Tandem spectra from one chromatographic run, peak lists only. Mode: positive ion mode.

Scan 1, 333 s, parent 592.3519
[437.236 [17] 221.141 [25] 177.112 [60] 166.090 [17] 155.098 [27] 146.095 [19] 144.076 [23] 133.086 [100] 124.079 [51] 102.066 [41]]

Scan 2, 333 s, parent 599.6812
[525.291 [12] 221.137 [24] 215.135 [13] 177.113 [62] 155.099 [15] 146.094 [39] 133.086 [100] 129.101 [16] 124.081 [23] 102.068 [29]]

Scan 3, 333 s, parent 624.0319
[624.034 [2] 622.029 [100] 558.016 [4] 540.006 [11] 477.988 [4] 475.992 [3] 455.987 [2] 415.972 [2] 413.976 [2] 393.970 [3]]

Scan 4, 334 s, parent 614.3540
[221.138 [55] 188.103 [36] 177.112 [76] 168.106 [48] 166.092 [35] 155.098 [32] 144.078 [100] 133.086 [94] 124.082 [32] 110.076 [31]]

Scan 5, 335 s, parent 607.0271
[383.186 [29] 177.110 [100] 174.071 [34] 169.129 [33] 155.097 [32] 146.095 [52] 144.077 [59] 133.085 [92] 124.083 [62] 102.067 [72]]

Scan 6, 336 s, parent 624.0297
[624.030 [3] 622.029 [100] 558.015 [5] 540.005 [12] 477.988 [5] 475.992 [3] 413.977 [2] 393.969 [3] 331.953 [2]]

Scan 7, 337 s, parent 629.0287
[232.126 [32] 177.113 [64] 168.106 [42] 166.090 [46] 144.077 [41] 133.086 [100] 129.101 [30] 124.082 [47] 113.058 [37] 102.067 [42]]

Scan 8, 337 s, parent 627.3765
[624.030 [88] 177.110 [94] 166.089 [44] 155.099 [39] 146.093 [25] 144.076 [24] 133.085 [100] 124.081 [53] 120.083 [27] 102.066 [29]]

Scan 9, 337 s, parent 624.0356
[624.031 [3] 622.027 [100] 558.014 [4] 540.003 [13] 477.986 [5] 475.991 [3] 455.985 [3] 393.968 [4]]

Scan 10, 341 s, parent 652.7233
[199.117 [38] 186.125 [46] 177.114 [38] 168.110 [35] 136.075 [30] 133.085 [100] 129.103 [44] 124.081 [44] 110.070 [37] 102.066 [50]]

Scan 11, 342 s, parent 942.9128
[848.452 [18] 621.819 [18] 268.168 [20] 242.187 [22] 240.133 [22] 186.124 [38] 173.126 [20] 136.075 [30] 129.102 [100] 120.079 [42]]

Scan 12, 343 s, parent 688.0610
[569.311 [34] 173.126 [33] 166.088 [34] 159.088 [43] 141.065 [34] 136.075 [42] 133.086 [36] 129.102 [100] 120.079 [56] 110.071 [54]]

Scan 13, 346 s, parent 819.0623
[328.109 [50] 318.167 [66] 212.103 [41] 199.110 [64] 183.149 [80] 171.112 [40] 136.076 [74] 129.102 [100] 120.080 [92] 110.071 [52]]

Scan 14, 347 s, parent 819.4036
[240.131 [37] 226.153 [38] 211.140 [32] 199.105 [39] 169.132 [34] 153.102 [30] 136.075 [61] 132.077 [30] 129.102 [100] 120.080 [59]]

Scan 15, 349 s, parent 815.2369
[315.165 [39] 243.143 [37] 243.106 [35] 240.136 [43] 226.154 [54] 226.121 [41] 209.091 [39] 136.076 [73] 129.103 [100] 120.080 [87]]

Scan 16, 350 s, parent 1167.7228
[589.248 [28] 502.213 [42] 485.205 [32] 484.203 [100] 431.176 [48] 414.171 [37] 413.166 [78] 330.130 [60] 201.086 [73] 183.075 [43]]

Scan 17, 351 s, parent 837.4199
[375.225 [26] 340.184 [21] 313.149 [21] 292.169 [27] 201.126 [23] 157.092 [23] 136.074 [51] 129.101 [100] 120.080 [43] 104.051 [23]]

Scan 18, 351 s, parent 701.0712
[358.153 [32] 343.198 [55] 242.188 [33] 173.129 [40] 141.106 [33] 136.077 [54] 129.102 [100] 120.079 [46] 112.055 [31] 110.070 [56]]

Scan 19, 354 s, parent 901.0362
[487.254 [30] 244.096 [33] 213.082 [29] 171.111 [32] 148.060 [29] 129.102 [100] 127.083 [42] 120.080 [93] 110.070 [38] 101.072 [31]]

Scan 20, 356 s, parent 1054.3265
[298.177 [25] 267.148 [33] 214.116 [33] 212.104 [29] 199.110 [30] 181.095 [28] 169.094 [29] 136.074 [24] 129.101 [77] 120.079 [100]]

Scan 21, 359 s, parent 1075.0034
[812.376 [37] 752.306 [39] 612.300 [51] 541.260 [46] 341.182 [100] 313.188 [31] 243.141 [36] 242.112 [41] 129.102 [44] 120.080 [45]]

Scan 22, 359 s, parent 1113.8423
[565.750 [26] 544.738 [31] 543.244 [26] 316.123 [39] 275.208 [25] 260.141 [26] 159.091 [100] 136.074 [24] 129.101 [66] 120.080 [34]]

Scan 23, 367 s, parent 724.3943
[280.141 [37] 233.146 [40] 226.118 [45] 181.096 [42] 155.081 [37] 136.075 [77] 130.061 [48] 129.101 [55] 120.082 [100] 110.070 [52]]

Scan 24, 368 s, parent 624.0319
[622.029 [100] 558.015 [4] 540.005 [15] 477.987 [5] 475.992 [3] 455.986 [3] 415.970 [2] 413.977 [2] 393.970 [3] 331.954 [3]]

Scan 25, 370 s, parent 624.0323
[624.031 [2] 622.029 [100] 558.014 [5] 540.006 [12] 477.989 [5] 475.991 [3] 455.987 [3] 415.970 [2] 413.975 [3] 393.969 [4]]

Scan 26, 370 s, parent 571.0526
[447.230 [58] 310.171 [31] 266.163 [53] 245.132 [37] 231.097 [48] 217.135 [100] 197.127 [36] 172.113 [35] 129.101 [41] 110.071 [91]]

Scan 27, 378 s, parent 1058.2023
[1016.026 [67] 613.320 [81] 525.275 [56] 524.269 [100] 429.198 [68] 411.186 [62] 143.120 [60] 136.074 [57] 129.102 [89] 120.080 [79]]

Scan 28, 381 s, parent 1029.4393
[489.250 [28] 376.168 [45] 341.144 [40] 272.106 [26] 230.112 [21] 229.100 [50] 217.082 [23] 201.105 [33] 191.117 [24] 120.081 [100]]

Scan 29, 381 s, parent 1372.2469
[589.324 [24] 588.320 [24] 489.250 [46] 461.255 [28] 376.167 [100] 341.146 [42] 229.101 [87] 201.104 [89] 153.102 [61] 120.080 [26]]

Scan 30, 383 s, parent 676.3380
[532.287 [28] 364.148 [28] 344.164 [39] 245.095 [100] 217.083 [36] 205.097 [54] 188.070 [68] 129.101 [40] 120.080 [21] 104.053 [71]]

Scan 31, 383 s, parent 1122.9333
[763.913 [27] 489.253 [36] 376.169 [60] 341.146 [32] 229.099 [54] 201.105 [42] 159.092 [27] 153.101 [31] 120.080 [100] 110.071 [27]]

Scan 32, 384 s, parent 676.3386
[413.182 [39] 344.164 [54] 245.095 [100] 217.082 [53] 205.097 [31] 203.122 [32] 188.070 [63] 129.102 [83] 120.081 [36] 104.052 [73]]

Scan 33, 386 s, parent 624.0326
[622.029 [100] 558.015 [4] 540.005 [15] 477.988 [6] 475.992 [4] 455.987 [4] 413.975 [3] 393.970 [4]]

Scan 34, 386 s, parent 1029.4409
[376.168 [59] 341.146 [46] 230.112 [67] 217.081 [48] 213.086 [54] 201.107 [60] 159.091 [56] 129.102 [99] 121.084 [49] 120.082 [100]]

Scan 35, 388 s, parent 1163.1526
[356.231 [26] 314.171 [26] 243.134 [24] 228.172 [32] 215.104 [30] 187.109 [29] 159.088 [24] 136.075 [25] 129.102 [100] 120.081 [46]]

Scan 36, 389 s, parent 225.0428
[225.043 [100] 211.013 [20] 210.016 [24] 209.010 [57] 208.035 [27] 207.032 [46] 192.999 [16] 192.000 [21] 191.001 [62] 96.936 [12]]

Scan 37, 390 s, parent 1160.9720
[357.177 [26] 356.230 [31] 261.159 [29] 244.093 [21] 228.169 [22] 215.100 [33] 201.121 [25] 187.106 [31] 129.102 [100] 120.080 [49]]

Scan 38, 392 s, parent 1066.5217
[356.225 [18] 246.143 [16] 244.092 [20] 243.134 [29] 229.122 [19] 228.170 [23] 136.074 [22] 129.102 [100] 120.080 [23] 110.069 [18]]

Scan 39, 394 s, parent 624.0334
[624.032 [2] 622.030 [100] 558.017 [4] 540.006 [13] 477.990 [6] 475.993 [3] 455.986 [3] 413.977 [2] 393.970 [4]]

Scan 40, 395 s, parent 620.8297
[558.015 [35] 541.008 [13] 540.006 [100] 477.988 [34] 475.993 [24] 455.988 [23] 415.972 [18] 413.977 [15] 393.970 [21] 331.954 [13]]

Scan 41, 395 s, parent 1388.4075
[685.117 [45] 684.858 [45] 656.587 [39] 284.123 [93] 225.095 [50] 189.122 [42] 136.076 [100] 129.101 [74] 120.080 [80] 110.070 [57]]

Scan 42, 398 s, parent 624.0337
[622.031 [100] 558.017 [5] 540.007 [11] 477.989 [5] 475.994 [3] 455.988 [3] 415.973 [2] 393.970 [3]]

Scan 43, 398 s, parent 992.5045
[300.119 [28] 289.087 [27] 240.135 [38] 187.074 [24] 174.057 [32] 173.127 [32] 136.076 [47] 129.102 [100] 120.079 [31] 110.072 [40]]

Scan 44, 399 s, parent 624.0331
[622.029 [100] 558.016 [4] 540.005 [14] 477.988 [5] 475.992 [4] 455.987 [4] 415.972 [3] 413.975 [3] 393.970 [4] 331.953 [2]]

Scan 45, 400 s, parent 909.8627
[283.141 [34] 281.115 [27] 240.133 [30] 226.118 [35] 169.096 [40] 136.074 [32] 129.102 [100] 120.080 [79] 110.071 [26] 102.054 [27]]

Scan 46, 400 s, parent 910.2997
[384.185 [28] 283.138 [27] 281.113 [36] 226.120 [26] 169.095 [48] 157.133 [25] 141.102 [24] 136.075 [37] 129.102 [100] 120.080 [54]]

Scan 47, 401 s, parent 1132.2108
[284.123 [46] 203.106 [28] 197.074 [39] 191.118 [27] 159.092 [50] 143.119 [36] 136.073 [83] 129.103 [76] 120.081 [100] 110.072 [49]]

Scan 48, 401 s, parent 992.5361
[812.438 [26] 227.099 [24] 201.120 [34] 183.148 [35] 159.092 [55] 136.075 [59] 130.063 [23] 129.102 [100] 120.080 [49] 110.070 [26]]

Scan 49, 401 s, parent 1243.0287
[730.884 [45] 656.332 [35] 284.123 [60] 197.073 [35] 189.122 [32] 136.074 [59] 129.103 [67] 120.080 [100] 115.086 [32] 110.070 [70]]

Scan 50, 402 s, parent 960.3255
[185.088 [23] 183.147 [24] 159.088 [68] 141.099 [25] 136.073 [67] 130.062 [23] 129.099 [100] 120.078 [55] 110.068 [46] 104.050 [21]]

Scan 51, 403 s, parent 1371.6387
[1310.278 [26] 936.815 [24] 284.120 [47] 219.108 [24] 189.117 [25] 185.087 [27] 143.115 [33] 136.074 [60] 129.100 [37] 120.078 [100]]

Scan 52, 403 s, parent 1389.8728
[875.097 [43] 684.845 [48] 584.894 [37] 581.280 [39] 284.118 [59] 226.119 [80] 159.086 [47] 136.073 [92] 129.099 [81] 120.078 [100]]

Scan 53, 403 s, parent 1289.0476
[974.183 [51] 912.801 [41] 476.738 [34] 284.118 [35] 138.054 [38] 136.074 [66] 129.100 [83] 120.077 [100] 110.069 [55] 103.056 [37]]

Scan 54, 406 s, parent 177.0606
[151.034 [2] 150.032 [14] 149.028 [100] 122.036 [3] 121.033 [30] 93.036 [5]]

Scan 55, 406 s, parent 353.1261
[223.050 [11] 209.037 [9] 204.024 [40] 195.018 [100] 186.013 [34] 177.007 [19] 168.002 [10] 149.028 [20] 130.015 [12] 121.008 [8]]

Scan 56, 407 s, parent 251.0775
[223.012 [11] 220.956 [22] 213.015 [11] 196.977 [13] 150.030 [18] 149.025 [100] 139.018 [14] 121.029 [23] 117.959 [12] 115.967 [14]]

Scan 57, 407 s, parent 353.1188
[204.019 [63] 196.016 [15] 195.015 [100] 189.026 [15] 186.010 [36] 168.003 [16] 149.026 [52] 139.014 [15] 130.013 [17] 112.001 [18]]

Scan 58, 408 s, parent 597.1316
[393.050 [21] 317.074 [37] 300.068 [54] 299.066 [100] 281.055 [44] 269.035 [23] 261.165 [23] 252.027 [16] 149.024 [17] 112.086 [24]]

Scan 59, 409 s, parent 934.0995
[220.105 [28] 199.105 [33] 195.117 [36] 169.097 [39] 166.061 [27] 159.090 [62] 136.074 [43] 129.102 [100] 120.081 [81] 110.071 [55]]

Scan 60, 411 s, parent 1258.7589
[631.840 [28] 591.637 [27] 366.143 [28] 284.124 [57] 204.084 [33] 168.063 [31] 138.057 [32] 136.076 [68] 129.101 [100] 120.079 [93]]

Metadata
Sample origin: Homo sapiens
Mass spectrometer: maXis
This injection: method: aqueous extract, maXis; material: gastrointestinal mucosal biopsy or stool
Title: Human dataset
